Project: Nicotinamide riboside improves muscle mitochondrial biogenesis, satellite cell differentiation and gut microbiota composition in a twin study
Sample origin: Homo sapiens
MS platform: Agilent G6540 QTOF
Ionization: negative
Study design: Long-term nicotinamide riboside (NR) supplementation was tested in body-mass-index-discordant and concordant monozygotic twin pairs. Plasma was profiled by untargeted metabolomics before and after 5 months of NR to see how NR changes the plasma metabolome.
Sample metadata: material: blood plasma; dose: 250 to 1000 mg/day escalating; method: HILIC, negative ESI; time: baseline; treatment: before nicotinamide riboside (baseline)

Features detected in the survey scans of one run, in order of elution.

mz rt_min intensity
376.994 6.25 9.8e2
505.003 6.25 9.7e2
555.001 6.25 9.6e2
580.991 6.25 9.0e2
629.007 6.25 8.9e2
322.996 6.25 8.8e2
483.001 6.26 1.2e3
262.994 6.26 1.0e3
517.003 6.26 9.8e2
550.998 6.26 9.7e2
631.002 6.26 9.5e2
418.998 6.26 9.3e2
422.999 6.26 9.2e2
298.993 6.26 8.6e2
274.993 6.26 8.4e2
666.999 6.26 8.3e2
428.999 6.26 8.3e2
302.991 6.27 1.2e3
203.020 6.27 1.1e3
332.996 6.27 1.1e3
336.994 6.27 1.1e3
601.005 6.27 1.0e3
381.101 6.27 9.8e2
587.002 6.27 9.7e2
285.990 6.27 8.9e2
520.997 6.27 8.2e2
388.999 6.28 1.1e3
318.984 6.28 1.0e3
268.991 6.28 1.0e3
485.000 6.28 9.9e2
602.995 6.28 9.8e2
278.991 6.28 9.8e2
488.995 6.28 9.5e2
759.002 6.28 9.4e2
300.993 6.28 8.9e2
386.994 6.28 8.5e2
382.996 6.28 8.5e2
562.998 6.29 9.6e2
306.997 6.29 8.5e2
652.999 6.29 8.5e2
513.000 6.29 8.3e2
230.988 6.30 1.0e3
104.035 6.31 1.2e3
664.993 6.31 9.2e2
546.997 6.31 8.6e2
324.994 6.32 1.1e3
446.992 6.32 9.5e2
450.994 6.33 9.3e2
294.988 6.33 9.1e2
396.994 6.35 1.1e3
446.998 6.35 9.1e2
400.991 6.35 8.9e2
456.992 6.36 9.7e2
572.991 6.36 8.7e2
250.995 6.36 8.4e2
256.986 6.37 1.0e3
312.992 6.37 8.8e2
402.999 6.37 8.5e2
296.999 6.37 8.4e2
378.993 6.38 9.2e2
534.997 6.38 9.2e2
368.988 6.38 8.7e2
360.996 6.39 9.9e2
300.004 6.39 9.3e2
342.997 6.39 9.0e2
1057.002 6.39 8.8e2
291.083 6.40 1.1e3
468.995 6.40 8.9e2
382.999 6.40 8.8e2
1382.024 6.41 1.2e3
1405.014 6.41 8.8e2
1381.026 6.41 8.6e2
374.991 6.42 1.1e3
368.994 6.42 9.1e2
544.997 6.42 8.5e2
499.002 6.43 9.2e2
484.995 6.43 9.2e2
548.997 6.44 9.7e2
1384.032 6.44 9.4e2
520.992 6.44 9.0e2
566.994 6.44 8.4e2
504.997 6.45 9.6e2
306.999 6.45 9.6e2
449.000 6.45 8.4e2
574.997 6.45 8.3e2
711.988 6.46 1.3e3
356.995 6.46 1.2e3
1057.996 6.46 9.7e2
711.000 6.47 9.3e2
192.993 6.47 8.6e2
734.989 6.48 8.9e2
440.995 6.49 1.1e3
687.002 6.49 8.9e2
713.997 6.49 8.4e2
146.046 6.50 1.2e3
324.992 6.50 1.1e3
300.994 6.50 1.1e3
434.992 6.50 1.1e3
531.000 6.50 9.8e2
360.991 6.50 9.5e2
